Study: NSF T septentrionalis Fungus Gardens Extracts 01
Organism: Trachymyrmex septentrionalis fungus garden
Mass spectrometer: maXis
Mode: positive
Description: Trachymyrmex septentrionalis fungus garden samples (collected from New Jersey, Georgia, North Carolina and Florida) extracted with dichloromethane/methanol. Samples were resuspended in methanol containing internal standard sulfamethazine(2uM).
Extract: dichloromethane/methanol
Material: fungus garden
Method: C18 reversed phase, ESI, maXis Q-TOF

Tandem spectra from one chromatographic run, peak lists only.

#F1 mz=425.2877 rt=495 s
{"productMz": [175.120,232.061,235.210,246.823,248.030,301.158,306.302,322.311,326.281,340.362,356.210,361.271,365.315,366.301,371.264,399.332,404.305,408.312,411.343,423.309,423.783,425.290], "height": [1,2,1,1,2,1,2,1,1,2,1,2,1,5,2,1,3,2,1,4,1,100]}

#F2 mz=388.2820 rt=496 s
{"productMz": [167.993,212.998,260.026,264.166,265.169,272.087,274.055,284.066,339.256,370.323,386.158,386.258,386.305,388.279], "height": [11,11,21,9,13,13,11,12,12,11,23,5,13,100]}

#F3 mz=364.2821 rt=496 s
{"productMz": [185.009,207.219,217.193,219.211,235.206,241.074,257.077,292.309,302.094,306.306,320.149,325.323,332.134,340.319,343.035,344.001,344.122,345.328,364.281], "height": [4,7,7,6,21,8,6,7,7,3,9,6,5,5,5,8,3,6,100]}

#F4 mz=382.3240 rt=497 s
{"productMz": [173.134,181.099,185.210,187.143,199.150,202.163,233.226,234.223,244.171,250.079,251.233,291.163,300.232,301.239,301.301,302.236,303.248,304.166,336.326,337.320,343.240,344.174], "height": [4,5,5,5,6,4,14,5,4,3,12,5,100,12,8,9,6,4,19,4,8,5]}

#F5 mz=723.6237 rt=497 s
{"productMz": [225.220,226.223,233.231,282.279,283.281,296.294,310.275,311.279,325.296,336.324,342.300,343.306,344.307,364.286,365.287,366.292,379.307,381.258,382.334,383.337,551.500,721.424], "height": [3,3,3,34,8,4,28,5,4,4,100,25,3,6,9,4,3,4,11,6,8,3]}

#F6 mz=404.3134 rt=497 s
{"productMz": [195.088,201.096,205.190,207.075,214.940,225.124,230.109,249.128,250.139,256.260,272.248,276.166,277.190,285.093,291.224,297.296,303.142,327.171,327.758,361.320,367.692,404.312], "height": [7,7,8,5,5,5,5,25,6,6,5,6,6,6,9,5,6,20,5,5,6,100]}

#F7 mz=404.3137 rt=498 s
{"productMz": [192.107,209.086,235.099,239.165,249.126,251.076,267.085,268.099,278.243,286.250,291.226,294.181,323.231,327.178,328.175,340.178,351.298,357.231,374.273,404.311], "height": [7,8,16,7,29,6,5,5,6,4,7,4,4,23,19,5,7,9,4,100]}

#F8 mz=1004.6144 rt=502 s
{"productMz": [308.293,309.301,336.289,337.290,368.316,369.320,370.319,581.243,637.303], "height": [19,5,19,5,100,22,3,5,7]}

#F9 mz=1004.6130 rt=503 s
{"productMz": [211.119,251.193,257.227,308.296,309.294,327.198,336.290,337.291,368.316,369.319,370.331,581.261,582.238,602.511,614.891,620.423,621.301,622.214,632.443,637.304,638.297,639.301], "height": [2,2,3,23,5,2,28,6,100,30,7,2,7,2,3,3,4,5,3,6,3,3]}

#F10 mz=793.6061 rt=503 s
{"productMz": [390.298,391.302,392.314,393.314,426.298,427.302], "height": [100,27,19,3,49,10]}

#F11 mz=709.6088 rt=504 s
{"productMz": [268.190,286.203,308.298,310.276,336.287,341.280,342.297,343.313,368.314,369.316,377.356,411.357,423.358,425.373,426.380,432.308,437.373,438.381,512.408,537.382,692.558,693.583], "height": [15,20,40,15,21,11,29,22,47,28,11,12,77,63,32,15,100,16,19,11,20,11]}

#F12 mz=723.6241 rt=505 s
{"productMz": [223.204,224.210,237.222,238.227,294.278,295.281,296.293,308.295,309.301,322.272,324.291,336.287,351.282,354.299,356.318,357.319,368.316,369.312,370.322,378.299,551.502,552.504], "height": [17,8,16,7,19,7,13,29,13,7,19,19,7,19,47,10,100,11,13,8,25,14]}

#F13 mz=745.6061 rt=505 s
{"productMz": [376.284,377.287,378.297,379.303,390.298,391.301,392.313], "height": [15,4,73,13,100,20,8]}

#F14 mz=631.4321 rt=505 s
{"productMz": [263.165,286.202,306.168,307.171,324.174,348.251,349.257,350.260,435.280,436.291,508.361,631.433], "height": [2,3,100,23,4,80,12,3,17,5,2,63]}

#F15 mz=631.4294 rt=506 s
{"productMz": [262.163,306.168,307.171,348.252,349.256,350.260,435.283,436.285,629.464,631.428], "height": [5,100,16,70,15,2,14,3,2,45]}

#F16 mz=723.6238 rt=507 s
{"productMz": [211.206,219.212,237.221,296.296,297.299,308.295,309.298,322.308,324.289,325.293,336.289,337.292,350.306,356.315,357.318,358.323,368.315,369.318,551.505], "height": [2,2,4,60,11,42,8,2,27,5,21,6,3,100,17,3,81,19,7]}

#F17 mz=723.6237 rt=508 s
{"productMz": [211.206,219.211,237.221,296.295,297.298,308.295,309.298,324.290,325.293,336.290,337.293,350.305,356.316,357.319,358.318,368.316,369.321,370.325,378.298,438.263,551.504], "height": [2,2,6,59,13,42,8,25,6,22,7,3,100,23,3,86,20,3,2,2,7]}

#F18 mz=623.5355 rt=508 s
{"productMz": [250.252,310.277,313.285,355.295,373.305,374.307,563.514,564.517,565.520,623.536], "height": [4,2,10,3,12,3,100,41,7,57]}

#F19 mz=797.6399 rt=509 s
{"productMz": [184.076,265.254,285.191,308.293,309.302,310.274,324.188,336.294,337.294,352.321,368.314,369.281,369.320,370.283,370.324,384.330,402.292,430.332,431.356,440.310,452.317,453.320], "height": [11,11,6,66,9,7,7,20,16,13,100,8,32,7,25,14,7,23,14,9,14,7]}

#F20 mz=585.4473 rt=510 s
{"productMz": [187.108,194.152,240.160,241.163,258.170,259.173,276.182,282.279,283.282,310.273,397.305], "height": [4,4,73,10,100,14,4,22,5,5,8]}

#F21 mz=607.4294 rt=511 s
{"productMz": [192.140,266.177,280.152,281.158,284.180,298.167,350.268,351.270,391.297,437.298,438.301,551.515,607.430], "height": [2,4,100,18,3,3,84,15,4,25,5,12,42]}

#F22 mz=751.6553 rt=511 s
{"productMz": [225.223,265.257,296.295,297.299,324.289,325.295,356.316,357.322,358.323,375.292,378.296,379.294,380.304,391.296,393.313,394.271,394.330,396.344,398.272,749.441,749.530], "height": [6,4,47,10,27,10,100,28,4,3,8,3,3,3,3,6,4,7,2,3,4]}

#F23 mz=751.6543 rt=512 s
{"productMz": [225.225,275.187,296.294,324.286,325.298,356.318,357.322,360.331,378.296,379.301,380.305,391.298,392.301,394.273,394.315,395.276,395.321,397.264,398.271,749.433,749.477,749.544], "height": [15,10,44,32,14,79,30,10,100,46,10,13,13,54,53,14,13,11,14,11,11,14]}

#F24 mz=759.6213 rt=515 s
{"productMz": [378.299,379.302,404.313,405.318,406.323], "height": [48,10,100,27,4]}

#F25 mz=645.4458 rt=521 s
{"productMz": [284.303,292.149,293.154,305.157,306.168,307.170,311.293,312.297,348.252,362.268,363.272,364.280,376.277,449.295,463.318,582.515,585.499,615.470,641.937,642.427,643.555,645.448], "height": [5,7,3,3,100,16,18,4,5,46,6,10,10,11,4,3,4,3,6,4,4,40]}

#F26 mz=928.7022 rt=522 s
{"productMz": [211.133,229.144,240.159,258.170,268.192,286.202,357.190,385.343,386.343,397.341,398.345,439.270,457.276,472.374,543.365,624.497,652.527,670.531,909.689,925.678,926.684,928.700], "height": [4,7,6,6,5,6,4,38,7,25,6,7,7,3,5,4,7,4,5,12,8,100]}

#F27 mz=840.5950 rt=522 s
{"productMz": [230.175,240.159,241.161,258.171,259.173,276.181,280.264,281.265,308.258,309.263,363.215,395.295,455.348,456.357,497.318,515.331,516.338,533.344,565.421,566.424,670.462,694.457], "height": [15,100,25,80,16,49,59,11,52,14,8,7,27,12,7,33,7,7,11,11,7,7]}

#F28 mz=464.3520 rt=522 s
{"productMz": [181.164,190.115,191.108,198.126,240.164,250.142,268.190,286.218,297.285,306.211,368.257,368.310,385.346,386.276,396.283,397.343,398.345,404.275,405.321,414.300,425.086,447.403], "height": [13,14,15,18,28,24,50,14,16,17,22,20,53,18,26,100,25,23,15,46,15,14]}

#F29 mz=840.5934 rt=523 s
{"productMz": [194.152,212.163,230.175,240.160,241.163,258.171,259.174,276.182,280.264,281.269,308.258,309.263,363.215,395.290,455.344,456.354,497.319,498.324,515.332,565.422,566.422,694.450], "height": [5,5,8,100,15,68,12,25,40,8,44,9,8,6,15,8,8,5,19,13,7,6]}

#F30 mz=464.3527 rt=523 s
{"productMz": [184.110,206.197,214.118,224.203,234.152,240.158,251.148,258.168,260.224,265.181,268.185,278.139,286.206,297.287,368.258,373.235,385.343,386.269,396.287,397.344,398.344,414.292], "height": [16,16,21,15,14,45,14,17,14,18,24,19,15,15,22,20,70,25,40,100,27,47]}

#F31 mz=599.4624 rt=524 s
{"productMz": [191.142,227.005,240.154,254.176,255.168,258.170,268.195,268.262,272.188,282.278,286.196,286.217,296.295,296.367,297.289,310.278,311.297,341.181,538.505,578.538,596.201,597.432], "height": [17,15,36,67,14,61,52,38,100,35,43,28,18,13,25,19,44,13,13,12,14,16]}

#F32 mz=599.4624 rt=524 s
{"productMz": [187.110,198.223,208.170,222.187,254.174,255.175,258.171,268.189,268.262,272.187,273.186,282.279,286.206,290.194,291.158,311.292,312.297,383.292,537.493,596.188,597.201,597.381], "height": [9,7,12,10,78,11,21,58,21,100,10,10,51,7,8,31,13,12,10,8,12,7]}

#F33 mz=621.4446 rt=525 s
{"productMz": [280.153,281.156,294.167,295.173,308.182,309.182,312.175,313.288,336.251,337.253,350.265,351.273,352.268,364.281,365.286,437.299,451.316,549.496,550.497,563.511,564.519,621.443], "height": [94,14,93,15,39,8,5,6,27,6,83,18,7,86,20,14,15,17,11,9,5,100]}

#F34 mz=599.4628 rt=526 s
{"productMz": [187.107,194.155,208.172,240.160,241.162,254.175,258.170,259.171,268.191,272.186,273.190,276.178,282.278,283.278,286.203,296.294,297.297,324.289,325.299,397.309,411.321,412.331], "height": [5,7,2,75,7,23,100,15,6,30,3,11,4,3,10,20,8,3,3,5,12,3]}

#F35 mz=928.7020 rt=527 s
{"productMz": [240.160,258.170,276.180,286.201,385.345,386.346,397.342,398.350,472.375,543.363,544.364,624.491,625.495,642.493,652.523,670.528,909.689,910.688,924.005,925.000,925.686,928.702], "height": [5,8,4,6,32,9,35,4,3,5,2,10,4,3,7,6,6,3,3,3,2,100]}

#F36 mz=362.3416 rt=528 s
{"productMz": [175.146,177.162,182.158,187.151,189.167,196.175,203.182,204.197,208.169,210.183,219.209,224.205,238.216,245.228,246.231,250.220,252.231,262.262,263.238,280.266,292.261,362.344], "height": [8,8,9,17,9,9,15,8,8,11,23,40,16,10,17,12,12,16,32,27,10,100]}

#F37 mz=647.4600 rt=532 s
{"productMz": [280.151,284.148,294.168,295.168,308.183,309.185,312.175,320.182,321.178,322.193,348.250,354.231,362.265,376.283,377.287,391.297,449.304,463.317,568.423,644.454,645.451,647.460], "height": [6,3,100,15,26,3,4,27,5,4,7,4,19,73,15,7,3,16,4,4,12,76]}

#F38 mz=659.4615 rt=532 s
{"productMz": [306.168,307.171,324.176,376.281,377.286,463.311,464.314,659.459], "height": [100,19,4,89,19,15,3,64]}

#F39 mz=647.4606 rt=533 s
{"productMz": [266.269,275.209,280.151,294.166,308.184,308.280,309.183,320.185,347.309,348.254,362.266,363.263,363.343,376.282,377.286,449.295,463.315,569.454,581.345,645.443,645.548,647.456], "height": [10,11,15,52,45,10,24,79,12,12,70,37,20,71,19,9,13,10,10,44,12,100]}

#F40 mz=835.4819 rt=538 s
{"productMz": [224.088,261.133,423.334,424.338,437.349,575.502,576.500,663.333,664.327,738.537,807.979,808.010,814.490,831.550,832.490,832.585,833.553,833.604,835.480], "height": [1,1,1,1,3,2,1,1,1,1,1,1,1,1,1,1,1,1,100]}

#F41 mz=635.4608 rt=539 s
{"productMz": [250.256,266.176,267.182,284.185,306.166,306.283,308.183,308.292,309.186,350.267,351.268,352.267,373.301,423.356,437.298,438.298,563.521,564.520,577.532,578.532,633.423,635.460], "height": [3,18,4,13,3,4,100,5,18,88,27,3,3,6,19,3,10,4,24,8,7,49]}

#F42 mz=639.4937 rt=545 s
{"productMz": [187.109,222.185,268.191,269.195,270.196,286.201,287.203,288.206,304.210,308.294,309.301,336.288,423.320,424.322,563.514,564.517,577.531,637.550], "height": [7,7,51,12,2,100,21,3,6,25,7,8,7,2,14,6,4,19]}

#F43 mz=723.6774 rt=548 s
{"productMz": [256.262,338.342,339.345,386.341,387.344,388.348], "height": [2,11,4,100,25,4]}

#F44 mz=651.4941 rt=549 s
{"productMz": [266.174,277.219,280.191,284.184,285.193,298.203,299.205,322.310,350.303,364.289,373.309,376.292,400.243,535.309,591.388,591.548,592.550,593.551,648.422,648.462,649.475,649.582], "height": [18,16,15,63,20,21,19,27,17,16,25,14,13,13,15,100,29,17,14,19,17,22]}

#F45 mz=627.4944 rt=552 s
{"productMz": [254.177,258.172,268.193,285.002,286.199,296.294,300.221,304.210,313.288,373.308,387.321,411.328,463.305,507.209,551.514,552.519,553.508,565.526,566.537,625.424,625.549,625.618], "height": [6,8,21,5,26,18,6,10,13,13,7,7,5,5,100,44,6,29,10,5,92,8]}

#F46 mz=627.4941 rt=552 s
{"productMz": [184.072,217.124,250.254,252.271,268.190,272.185,280.155,280.188,284.145,286.202,287.201,296.296,298.199,299.058,313.286,314.292,396.276,551.514,552.519,565.529,566.533,625.550], "height": [8,9,9,6,23,7,13,8,8,55,11,16,11,8,13,7,9,70,40,56,8,100]}

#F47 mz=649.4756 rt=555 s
{"productMz": [262.145,280.162,294.165,308.184,309.187,320.183,321.186,322.196,350.265,351.266,364.282,365.286,451.315,452.321,534.304,586.407,587.412,590.403,591.546,646.432,647.458,649.475], "height": [4,7,5,98,21,100,17,5,19,6,71,13,14,5,7,9,5,4,21,16,60,56]}

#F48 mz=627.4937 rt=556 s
{"productMz": [187.107,222.186,254.175,268.191,269.195,272.186,280.192,282.206,282.277,286.201,287.204,296.295,297.298,298.199,300.218,304.212,324.288,411.323,551.515,552.518,565.525,625.552], "height": [6,5,7,56,11,7,5,3,4,100,20,25,5,10,5,4,5,10,18,9,4,22]}

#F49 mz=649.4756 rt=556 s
{"productMz": [286.196,294.168,295.171,308.183,309.185,320.185,321.186,322.199,350.269,351.272,364.283,365.282,378.299,451.313,452.316,586.416,587.417,591.539,592.547,646.431,647.461,649.474], "height": [6,10,3,100,18,53,18,7,12,4,69,17,7,10,4,4,3,21,5,8,35,63]}

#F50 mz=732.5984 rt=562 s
{"productMz": [284.257,338.276,383.308,397.318,398.321,399.328,411.335,412.337,425.348,426.351,562.336,575.503,729.544,730.549,732.599], "height": [3,3,3,100,16,3,22,5,30,6,2,4,2,3,10]}

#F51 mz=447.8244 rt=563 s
{"productMz": [177.164,179.147,181.150,230.176,237.223,238.179,240.158,241.161,250.240,256.192,258.170,266.173,276.183,284.184,285.182,302.196,308.293,355.262,363.222,364.221,431.447,445.469], "height": [5,7,5,10,5,18,100,14,6,9,18,56,7,33,7,5,5,7,10,7,6,6]}

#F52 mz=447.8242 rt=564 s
{"productMz": [179.184,183.085,212.154,238.182,240.161,242.171,258.172,266.174,267.178,284.184,302.192,308.290,323.313,326.270,327.189,367.255,389.223,400.340,428.428,428.468,445.463,446.236], "height": [17,18,19,25,74,16,17,100,56,64,47,29,17,14,15,17,17,14,16,28,18,20]}

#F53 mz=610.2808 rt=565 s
{"productMz": [189.130,217.159,218.161,239.140,281.153,295.206,296.209,297.212,316.079,356.113,443.296,444.297,554.216,610.282], "height": [3,9,2,3,5,100,18,2,3,12,6,3,4,12]}

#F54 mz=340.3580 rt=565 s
{"productMz": [170.155,186.181,196.214,198.178,200.205,228.119,240.109,256.263,257.262,258.283,268.251,284.296,285.298,286.301,296.290,338.337,340.358], "height": [2,1,2,1,1,2,1,16,4,1,1,41,7,1,1,4,100]}

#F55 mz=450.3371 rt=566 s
{"productMz": [187.108,195.077,209.122,240.160,266.167,267.181,284.187,285.189,300.236,310.182,313.268,353.186,366.239,368.259,369.269,370.279,406.382,434.298,447.468,448.298,448.348,450.337], "height": [1,1,1,3,1,1,1,1,1,1,1,1,1,13,4,2,1,1,1,1,1,100]}

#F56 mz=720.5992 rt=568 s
{"productMz": [368.293,383.302,385.317,386.317,387.331,411.333,412.334,413.342,439.373,453.224,551.505,575.500,576.509,577.509,593.378,720.596], "height": [2,7,59,12,3,100,31,13,3,2,2,2,5,4,3,14]}

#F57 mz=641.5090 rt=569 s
{"productMz": [187.104,222.184,223.147,239.236,240.196,268.191,269.193,280.191,286.201,287.206,296.223,298.199,299.208,300.219,304.211,310.311,314.229,315.234,425.336,579.547,638.553,639.563], "height": [5,6,4,3,3,53,4,6,100,16,5,10,4,3,7,12,7,4,6,5,3,4]}

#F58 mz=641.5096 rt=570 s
{"productMz": [187.111,222.190,231.099,250.180,268.191,269.195,280.191,282.199,286.201,287.205,296.295,298.205,300.212,304.211,310.311,311.316,314.229,338.310,339.301,425.335,579.547,639.567], "height": [3,8,3,4,57,16,5,3,100,18,5,8,9,7,28,9,6,6,3,8,6,3]}

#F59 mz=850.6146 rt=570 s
{"productMz": [212.164,240.161,241.161,258.170,276.179,308.293,309.297,336.288,337.302,345.205,410.292,451.315,469.329,479.307,485.341,487.342,497.322,498.326,515.331,516.332,807.999,809.003], "height": [17,94,13,60,40,30,9,21,6,9,12,6,7,8,7,19,100,30,75,16,79,18]}

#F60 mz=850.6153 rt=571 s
{"productMz": [178.087,196.097,212.163,240.160,258.170,259.174,276.179,280.262,308.295,314.268,336.291,471.324,473.340,485.335,491.349,497.320,498.324,503.345,515.337,516.336,808.001,809.006], "height": [5,9,6,34,25,5,10,5,8,6,4,4,8,8,7,50,12,6,16,12,100,12]}

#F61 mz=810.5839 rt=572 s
{"productMz": [194.158,212.164,222.150,240.159,241.163,258.170,268.267,276.181,296.258,317.205,342.206,410.286,469.322,479.311,480.313,483.307,487.339,497.322,498.325,499.328,515.330,516.336], "height": [3,6,4,52,8,15,7,16,6,2,2,3,6,5,3,8,4,100,34,3,11,5]}

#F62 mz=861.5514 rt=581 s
{"productMz": [196.098,415.176,416.178,471.237,472.240,511.333,519.302,523.332,527.300,528.302,533.321,563.229,564.232,581.231,619.290,675.344,676.345,731.416,801.534,858.581,859.592,861.551], "height": [9,80,29,72,22,16,15,17,100,35,12,24,12,11,28,10,11,28,10,70,39,22]}

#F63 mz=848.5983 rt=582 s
{"productMz": [230.178,238.177,240.160,258.171,266.178,276.183,280.262,284.186,302.195,366.373,415.226,513.349,519.305,520.303,523.337,524.339,541.350,542.346,808.002,809.001,846.581,848.590], "height": [5,7,22,21,32,7,15,22,8,7,6,8,15,5,94,30,33,12,100,22,40,13]}
